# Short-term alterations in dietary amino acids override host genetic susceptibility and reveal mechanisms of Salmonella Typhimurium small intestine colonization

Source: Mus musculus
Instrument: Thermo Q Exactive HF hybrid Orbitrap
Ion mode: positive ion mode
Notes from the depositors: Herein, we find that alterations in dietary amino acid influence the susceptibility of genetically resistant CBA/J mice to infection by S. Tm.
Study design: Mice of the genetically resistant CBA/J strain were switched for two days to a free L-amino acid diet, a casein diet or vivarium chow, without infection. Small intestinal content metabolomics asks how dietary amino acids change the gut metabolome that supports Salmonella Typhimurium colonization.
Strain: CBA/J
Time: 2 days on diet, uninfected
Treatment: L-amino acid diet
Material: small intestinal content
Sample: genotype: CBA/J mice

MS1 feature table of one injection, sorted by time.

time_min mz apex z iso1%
1.33 213.112 4.1e5 - -
1.33 185.117 3.2e5 - -
1.33 607.349 1.8e6 1 34
1.34 211.133 8.0e5 - -
1.34 350.181 4.4e5 - -
1.34 394.207 4.1e5 - -
1.34 609.365 1.4e6 1 44
1.34 214.180 4.1e5 - -
1.34 229.143 3.6e5 - -
1.34 272.222 3.1e5 - -
1.34 351.017 2.0e6 1 16
1.34 260.149 9.8e5 1 15
1.34 320.170 6.0e5 - -
1.34 246.170 4.7e5 - -
1.34 535.270 3.5e5 - -
1.34 193.122 3.4e5 - -
1.34 605.333 3.0e5 - -
1.35 647.271 3.5e5 - -
1.35 225.112 3.2e5 - -
1.35 227.200 6.8e5 1 17
1.35 584.262 6.2e5 - -
1.35 197.117 3.7e5 - -
1.36 585.270 1.7e6 - -
1.36 564.268 3.7e5 - -
1.37 255.123 5.9e5 - -
1.37 294.191 3.6e5 - -
1.37 326.378 2.8e6 1 27
1.37 563.265 1.0e6 - -
1.37 586.274 6.8e5 1 21
1.37 267.159 3.8e5 - -
1.37 200.164 3.7e5 - -
1.37 426.233 3.1e5 - -
1.38 384.295 7.0e5 1 18
1.38 215.128 5.0e5 - -
1.38 204.123 4.9e5 - -
1.38 288.228 3.2e5 - -
1.38 278.160 2.6e6 1 12
1.38 123.080 2.4e6 1 9
1.38 171.149 1.8e6 - -
1.38 364.196 1.0e6 - -
1.38 352.196 8.2e5 - -
1.38 125.060 4.8e5 - -
1.38 243.123 3.9e5 - -
1.39 332.331 2.3e6 1 25
1.39 151.096 2.1e6 1 8
1.39 180.102 1.2e6 1 12
1.39 252.217 1.2e6 1 16
1.39 115.075 1.2e6 - -
1.39 133.086 9.2e5 - -
1.39 89.060 7.0e5 - -
1.39 292.175 6.7e5 - -
1.39 249.169 5.5e5 - -
1.39 289.248 5.1e5 - -
1.39 340.357 1.5e6 1 26
1.39 617.331 1.1e6 1 39
1.39 324.201 7.5e5 1 12
1.39 216.196 6.1e5 - -
1.39 615.315 5.9e5 - -
1.39 591.317 5.3e5 1 42
1.39 366.212 4.1e5 - -
1.40 410.238 7.8e5 1 18
1.40 145.122 5.4e5 - -
1.40 266.172 4.8e5 - -
1.40 245.211 4.8e5 - -
1.40 665.245 3.1e5 - -
1.40 209.163 3.0e5 - -
1.40 304.300 2.8e6 1 24
1.40 169.086 1.9e6 - -
1.40 165.091 5.1e5 - -
1.40 352.233 4.3e5 - -
1.40 299.139 3.2e5 - -
1.41 336.201 2.4e6 1 17
1.41 262.165 1.0e6 1 13
1.41 338.341 9.5e5 - -
1.41 230.175 9.0e5 1 15
1.41 333.263 6.7e5 1 23
1.41 245.138 4.7e5 - -
1.41 201.112 3.8e5 - -
1.41 212.164 1.3e6 1 13
1.41 199.169 6.4e5 - -
1.41 186.149 3.9e5 - -
1.41 309.227 2.5e6 1 16
1.41 183.102 2.4e6 1 11
1.41 326.253 1.0e6 1 15
1.41 218.139 5.6e5 - -
1.42 227.128 8.9e5 - -
1.42 235.169 5.3e5 - -
1.42 471.176 4.2e5 - -
1.42 346.310 7.8e5 - -
1.43 172.133 8.1e5 1 14
1.43 357.003 4.6e5 - -
1.44 342.373 1.7e6 1 24
1.44 216.159 8.2e5 - -
1.44 655.276 4.9e5 - -
1.44 284.331 3.3e5 - -
1.44 441.202 2.3e6 1 24
1.44 390.336 1.1e6 1 31
1.44 361.314 1.1e6 1 26
1.44 336.174 5.1e5 1 32
1.44 227.164 3.6e5 - -
